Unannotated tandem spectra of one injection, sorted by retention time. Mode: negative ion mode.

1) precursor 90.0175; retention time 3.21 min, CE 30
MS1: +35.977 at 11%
79.9068=19 / 90.0176=100

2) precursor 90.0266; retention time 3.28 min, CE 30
72.0159=2 / 88.0113=2 / 90.0266=100

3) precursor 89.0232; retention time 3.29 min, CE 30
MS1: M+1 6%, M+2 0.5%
71.0126=3 / 87.0076=2 / 89.0232=100

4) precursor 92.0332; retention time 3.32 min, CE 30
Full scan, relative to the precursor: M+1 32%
65.0133=5 / 74.0228=3 / 90.0177=2 / 92.0333=100

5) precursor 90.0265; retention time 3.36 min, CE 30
72.0159=3 / 73.0193=1 / 88.0109=3 / 90.0265=100

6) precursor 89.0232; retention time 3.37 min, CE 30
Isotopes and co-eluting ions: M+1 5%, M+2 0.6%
71.0126=3 / 87.0076=3 / 89.0232=100

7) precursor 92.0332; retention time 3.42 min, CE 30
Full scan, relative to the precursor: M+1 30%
65.0132=3 / 74.0226=2 / 90.0176=2 / 92.0333=100

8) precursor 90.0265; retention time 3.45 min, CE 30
72.0160=4 / 73.0193=1 / 88.0108=2 / 90.0265=100

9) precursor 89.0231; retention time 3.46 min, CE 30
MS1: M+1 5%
71.0125=4 / 87.0074=2 / 89.0231=100

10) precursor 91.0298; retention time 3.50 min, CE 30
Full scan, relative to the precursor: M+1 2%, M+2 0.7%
73.0193=3 / 89.0143=3 / 91.0299=100

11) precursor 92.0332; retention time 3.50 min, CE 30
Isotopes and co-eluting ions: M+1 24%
65.0132=1 / 74.0226=3 / 90.0176=2 / 92.0332=100

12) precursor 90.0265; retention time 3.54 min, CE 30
72.0159=3 / 73.0193=1 / 88.0109=2 / 90.0265=100

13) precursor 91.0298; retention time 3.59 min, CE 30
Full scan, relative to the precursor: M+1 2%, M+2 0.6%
61.0193=1 / 73.0193=4 / 89.0143=3 / 91.0299=100

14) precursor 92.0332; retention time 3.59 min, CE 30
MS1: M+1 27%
51.9160=2 / 65.0132=6 / 74.0226=3 / 90.0179=3 / 92.0333=100

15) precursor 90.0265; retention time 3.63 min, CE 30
54.9540=2 / 58.8941=2 / 60.0159=2 / 72.0159=3 / 88.0112=2 / 90.0265=100

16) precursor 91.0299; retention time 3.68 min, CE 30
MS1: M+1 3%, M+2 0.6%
60.0159=3 / 61.0194=3 / 73.0194=4 / 89.0142=3 / 91.0299=100

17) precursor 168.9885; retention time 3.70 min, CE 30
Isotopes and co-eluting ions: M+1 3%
57.0335=1 / 59.0126=1 / 97.0647=1 / 110.0234=1 / 125.0707=2 / 125.0962=5 / 127.0496=1 / 168.9886=100

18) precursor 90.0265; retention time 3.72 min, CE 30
59.0126=4 / 60.0160=9 / 72.0158=7 / 82.8777=2 / 90.0265=100

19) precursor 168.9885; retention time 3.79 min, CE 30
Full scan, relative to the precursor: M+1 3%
58.0287=1 / 71.0127=1 / 81.8786=1 / 91.8835=1 / 97.0649=1 / 110.0231=1 / 125.0601=1 / 125.0963=3 / 127.0510=1 / 150.9879=1 / 168.9886=100

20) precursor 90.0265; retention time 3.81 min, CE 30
72.0159=5 / 90.0266=100

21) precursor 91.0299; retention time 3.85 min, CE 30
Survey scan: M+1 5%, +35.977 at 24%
50.0024=2 / 60.0160=5 / 61.0194=5 / 73.0193=5 / 73.9951=1 / 89.0142=2 / 91.0298=100

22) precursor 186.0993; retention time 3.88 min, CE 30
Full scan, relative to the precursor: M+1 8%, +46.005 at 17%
59.0128=7 / 60.0190=53 / 61.0252=100 / 71.0126=3 / 72.0189=20 / 73.0252=31 / 74.0315=12 / 88.0388=2 / 89.0230=3 / 89.0533=4 / 90.0293=4 / 91.0358=13 / 92.0421=14 / 93.0483=9 / 97.0645=3 / 104.0421=5 / 105.0484=10 / 116.0418=2 / 117.0483=11 / 118.0544=2 / 124.0653=13 / 125.0961=34

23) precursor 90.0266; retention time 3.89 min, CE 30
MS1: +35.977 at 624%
50.9473=10 / 59.0127=22 / 60.0160=26 / 72.0158=15 / 90.0266=100

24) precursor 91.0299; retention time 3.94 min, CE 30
50.0024=3 / 55.9479=1 / 59.0083=2 / 60.0161=23 / 60.0189=3 / 61.0194=19 / 73.0194=12 / 73.9952=2 / 74.9986=2 / 89.0143=2 / 91.0298=100

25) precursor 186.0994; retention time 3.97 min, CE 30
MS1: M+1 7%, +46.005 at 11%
59.0128=8 / 60.0190=49 / 61.0252=100 / 72.0189=20 / 73.0252=30 / 73.9981=2 / 74.0316=10 / 88.0393=4 / 89.0233=2 / 89.0535=5 / 91.0358=14 / 92.0421=16 / 93.0485=9 / 97.0646=3 / 98.0313=3 / 104.0421=4 / 105.0483=8 / 106.0547=2 / 117.0485=8 / 118.0547=2 / 124.0654=14 / 125.0962=31

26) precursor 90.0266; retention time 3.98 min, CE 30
60.0160=15 / 60.0189=12 / 72.0159=24 / 90.0266=100

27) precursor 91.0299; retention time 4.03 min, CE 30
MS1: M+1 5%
50.0024=3 / 64.0180=1 / 73.0194=3 / 75.9700=1 / 89.0144=2 / 91.0297=100

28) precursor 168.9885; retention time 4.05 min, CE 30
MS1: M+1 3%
57.0333=1 / 59.0126=2 / 87.0077=1 / 88.9615=1 / 97.0646=1 / 98.0238=1 / 123.0550=1 / 123.0800=1 / 125.0597=1 / 125.0956=3 / 127.0505=1 / 129.0552=1 / 150.9875=1 / 151.0507=1 / 168.9885=100

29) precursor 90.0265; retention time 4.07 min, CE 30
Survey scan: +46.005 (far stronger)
57.0072=8 / 72.0158=12 / 88.0112=10 / 90.0265=100

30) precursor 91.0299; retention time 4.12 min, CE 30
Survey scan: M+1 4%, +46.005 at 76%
50.0024=2 / 60.0161=1 / 64.0178=1 / 73.0194=2 / 73.0342=1 / 89.0143=1 / 91.0297=100

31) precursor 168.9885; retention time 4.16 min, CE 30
71.0126=2 / 98.0241=2 / 123.0902=2 / 125.0600=3 / 125.0961=7 / 150.9884=3 / 168.9887=100

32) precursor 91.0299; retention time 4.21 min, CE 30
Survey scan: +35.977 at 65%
50.0025=4 / 73.0193=3 / 91.0297=100

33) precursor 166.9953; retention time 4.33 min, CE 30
59.0126=10 / 73.0281=11 / 75.0351=25 / 81.0817=4 / 86.9688=10 / 87.0075=27 / 87.0440=15 / 88.0391=100 / 125.0123=6 / 125.0961=8 / 150.9891=6

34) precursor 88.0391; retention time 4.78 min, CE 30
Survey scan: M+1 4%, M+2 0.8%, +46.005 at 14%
51.9949=73 / 56.7229=90 / 65.6049=94 / 69.2435=81 / 78.0124=90 / 86.4982=100

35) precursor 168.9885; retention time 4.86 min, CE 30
78.9578=100 / 168.9906=3

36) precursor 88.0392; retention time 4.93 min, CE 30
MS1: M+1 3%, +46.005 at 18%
56.4418=100

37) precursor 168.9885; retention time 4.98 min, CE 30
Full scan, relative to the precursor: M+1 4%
77.0143=2 / 78.9578=100 / 96.9684=8 / 125.0963=3 / 168.9888=94

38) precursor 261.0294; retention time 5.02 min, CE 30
71.0126=7 / 78.9578=27 / 88.0392=9 / 96.9684=100 / 101.0709=6 / 102.0550=4 / 113.0345=9 / 115.0026=16 / 127.0503=18 / 128.0343=17 / 132.0292=15 / 138.9793=5 / 145.0610=29 / 146.0449=18 / 155.0820=3 / 168.9899=3 / 199.0006=4 / 199.0733=7 / 243.0639=12 / 261.0314=8

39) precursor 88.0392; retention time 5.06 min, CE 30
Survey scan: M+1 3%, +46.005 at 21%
60.9919=61 / 61.9952=100

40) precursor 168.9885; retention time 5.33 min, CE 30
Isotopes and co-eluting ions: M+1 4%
59.0124=1 / 71.0127=1 / 77.0143=1 / 78.9578=36 / 87.0075=2 / 96.9686=4 / 125.0961=3 / 127.0498=1 / 150.9688=1 / 168.9888=100

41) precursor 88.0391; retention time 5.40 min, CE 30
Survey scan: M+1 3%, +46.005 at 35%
52.5917=92 / 77.9419=83 / 79.7463=87 / 85.4455=100

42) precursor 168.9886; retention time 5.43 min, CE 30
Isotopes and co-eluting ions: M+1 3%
57.0333=1 / 59.0127=1 / 77.0142=2 / 78.9579=11 / 96.9589=1 / 96.9685=1 / 97.0649=1 / 125.0222=1 / 125.0598=1 / 125.0959=3 / 150.9691=1 / 153.0156=1 / 168.9886=100

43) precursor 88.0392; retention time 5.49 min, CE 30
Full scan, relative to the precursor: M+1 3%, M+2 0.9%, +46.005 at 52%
60.6908=70 / 60.9919=83 / 61.9951=100 / 65.3450=64 / 73.6296=87 / 78.1961=74

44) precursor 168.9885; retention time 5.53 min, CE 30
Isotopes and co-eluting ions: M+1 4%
59.0127=1 / 77.0142=1 / 78.9578=10 / 95.9811=1 / 96.9684=1 / 125.0600=1 / 125.0714=1 / 125.0959=3 / 127.0498=1 / 150.9689=2 / 168.9887=100

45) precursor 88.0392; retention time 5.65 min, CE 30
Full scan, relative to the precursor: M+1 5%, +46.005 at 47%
55.6035=81 / 55.9250=88 / 61.8162=98 / 61.9950=100 / 64.5899=89

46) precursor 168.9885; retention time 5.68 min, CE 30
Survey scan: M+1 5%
57.0333=1 / 59.0127=1 / 77.0141=1 / 78.9578=6 / 79.0518=1 / 87.0076=1 / 95.9776=1 / 97.0647=1 / 125.0960=3 / 127.0502=1 / 140.9472=1 / 150.9694=3 / 165.9542=1 / 168.9887=100

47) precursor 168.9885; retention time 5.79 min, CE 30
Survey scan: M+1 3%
77.0142=1 / 78.9580=6 / 96.9590=1 / 112.1281=1 / 125.0714=1 / 125.0955=3 / 127.0501=1 / 150.9692=4 / 151.0415=1 / 168.9888=100

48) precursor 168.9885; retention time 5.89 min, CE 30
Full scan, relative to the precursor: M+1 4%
59.0127=1 / 77.0141=1 / 78.9578=4 / 87.0073=1 / 95.9810=1 / 96.9592=1 / 97.0258=1 / 97.0648=1 / 125.0960=2 / 127.0497=1 / 150.9691=3 / 150.9883=1 / 168.9887=100

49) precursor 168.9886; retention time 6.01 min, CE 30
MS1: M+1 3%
57.0335=1 / 59.0125=1 / 62.0334=1 / 77.0144=2 / 78.9579=2 / 87.0075=1 / 95.9799=1 / 97.0647=1 / 125.0599=1 / 125.0958=4 / 127.0502=1 / 150.9689=3 / 150.9889=1 / 151.0762=1 / 168.9889=100

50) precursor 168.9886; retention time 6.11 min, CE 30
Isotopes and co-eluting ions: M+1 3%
51.0347=1 / 78.9579=3 / 95.9800=1 / 97.0649=1 / 98.0240=1 / 125.0594=1 / 125.0964=3 / 127.0497=1 / 150.9686=4 / 150.9884=1 / 168.9888=100

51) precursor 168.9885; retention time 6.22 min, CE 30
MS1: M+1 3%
57.0335=1 / 59.0127=1 / 77.0143=1 / 78.9579=3 / 95.9805=1 / 96.9589=1 / 97.0647=1 / 125.0960=3 / 129.9852=1 / 150.9691=4 / 168.9888=100

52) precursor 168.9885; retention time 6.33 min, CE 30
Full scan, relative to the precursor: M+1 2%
59.0126=1 / 77.0143=1 / 78.9579=2 / 85.9115=1 / 96.9589=1 / 101.0575=1 / 105.1378=1 / 123.0803=1 / 125.0960=3 / 133.1134=1 / 145.9769=1 / 150.9680=3 / 151.0423=1 / 168.9887=100

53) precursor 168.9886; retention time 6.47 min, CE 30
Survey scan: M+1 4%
59.0125=2 / 77.0142=1 / 78.9579=2 / 96.9591=1 / 97.0650=1 / 123.0808=1 / 125.0713=1 / 125.0961=3 / 127.0502=1 / 150.9693=3 / 168.9888=100

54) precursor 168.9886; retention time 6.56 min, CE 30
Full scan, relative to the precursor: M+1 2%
59.0127=1 / 61.0185=1 / 77.0142=1 / 78.9579=1 / 84.9314=1 / 95.9817=1 / 97.0647=1 / 123.0803=1 / 125.0713=1 / 125.0963=4 / 126.9876=1 / 150.9690=5 / 168.9888=100

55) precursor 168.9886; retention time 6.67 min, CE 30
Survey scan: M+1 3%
53.9557=1 / 57.0334=1 / 59.0126=1 / 77.0143=1 / 78.9578=1 / 96.9588=1 / 99.8659=1 / 125.0599=1 / 125.0964=3 / 126.9877=1 / 150.9689=6 / 168.9888=100

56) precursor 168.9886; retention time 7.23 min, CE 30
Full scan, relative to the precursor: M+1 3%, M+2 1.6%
59.0127=1 / 73.0953=1 / 95.0496=1 / 95.9811=1 / 97.0648=1 / 98.0237=1 / 125.0083=1 / 125.0604=2 / 125.0707=1 / 125.0959=4 / 126.9880=3 / 127.0510=1 / 150.9691=3 / 162.8204=1 / 168.9886=100

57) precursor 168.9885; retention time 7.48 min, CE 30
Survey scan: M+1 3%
78.9578=1 / 94.0928=1 / 97.0645=1 / 98.0233=1 / 125.0088=1 / 125.0605=1 / 125.0965=4 / 126.9877=3 / 127.0503=1 / 150.9685=4 / 168.9887=100

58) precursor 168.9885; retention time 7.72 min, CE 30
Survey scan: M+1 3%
57.0336=1 / 59.0126=1 / 66.0088=1 / 78.9578=1 / 96.9588=2 / 97.0648=1 / 125.0338=1 / 125.0599=1 / 125.0961=3 / 126.9877=3 / 127.0500=1 / 150.9684=5 / 150.9882=1 / 152.8489=1 / 164.0025=1 / 168.9888=100

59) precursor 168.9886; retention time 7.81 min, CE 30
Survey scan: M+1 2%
53.9022=1 / 59.0127=2 / 78.9579=1 / 91.0237=1 / 96.9591=1 / 97.0648=1 / 125.0606=1 / 125.0714=1 / 125.0964=3 / 126.9880=3 / 127.0505=1 / 150.9686=5 / 168.9889=100

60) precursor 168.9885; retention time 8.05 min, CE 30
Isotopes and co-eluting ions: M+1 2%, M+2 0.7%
50.9104=1 / 57.0334=1 / 78.9578=2 / 94.0164=1 / 96.9589=2 / 102.1045=1 / 118.9826=1 / 125.0600=1 / 125.0963=3 / 126.9877=3 / 127.0506=1 / 150.9689=6 / 150.9877=1 / 168.9889=100

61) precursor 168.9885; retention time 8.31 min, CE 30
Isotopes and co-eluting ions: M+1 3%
59.0126=1 / 71.0490=1 / 78.9581=1 / 87.0689=1 / 96.9588=1 / 97.0647=1 / 109.0659=1 / 125.0090=1 / 125.0602=1 / 125.0963=3 / 126.9879=1 / 127.0502=1 / 150.9684=5 / 168.9889=100

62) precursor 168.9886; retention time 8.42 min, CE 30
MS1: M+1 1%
59.0127=1 / 95.9803=1 / 96.9591=1 / 97.0648=1 / 99.0571=1 / 110.0230=1 / 125.0965=3 / 126.9877=3 / 150.9685=6 / 168.9889=100

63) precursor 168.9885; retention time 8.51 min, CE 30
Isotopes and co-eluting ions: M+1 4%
59.0126=1 / 96.9590=2 / 97.0646=1 / 123.0812=1 / 125.0605=1 / 125.0963=3 / 126.9877=2 / 150.9686=6 / 166.9828=1 / 168.9889=100

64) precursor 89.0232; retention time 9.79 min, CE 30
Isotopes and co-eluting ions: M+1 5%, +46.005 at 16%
59.0126=2 / 60.9793=1 / 71.0126=3 / 89.0232=100

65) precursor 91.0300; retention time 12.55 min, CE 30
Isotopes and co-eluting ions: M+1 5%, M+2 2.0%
50.0023=3 / 91.0296=100

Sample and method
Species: Homo sapiens
Acquired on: Thermo Q Exactive Plus Orbitrap
Sample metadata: material: cultured cells; method: HILIC amide, negative mode, 1,2-13C-glucose labelling; genotype: doxycycline-inducible NRF2 knockdown (shNRF2); strain: A549; sample source: A549 Human Lung Cancer Cell; treatment: Dox+ Cell Count
Study: NRF2 supports non-small cell lung cancer growth independently of CBP/p300-enhanced glutathione synthesis: Using 1,2-13C-glucose to measure PPP Flux in A549 cells (Part 3 of 3)
Repository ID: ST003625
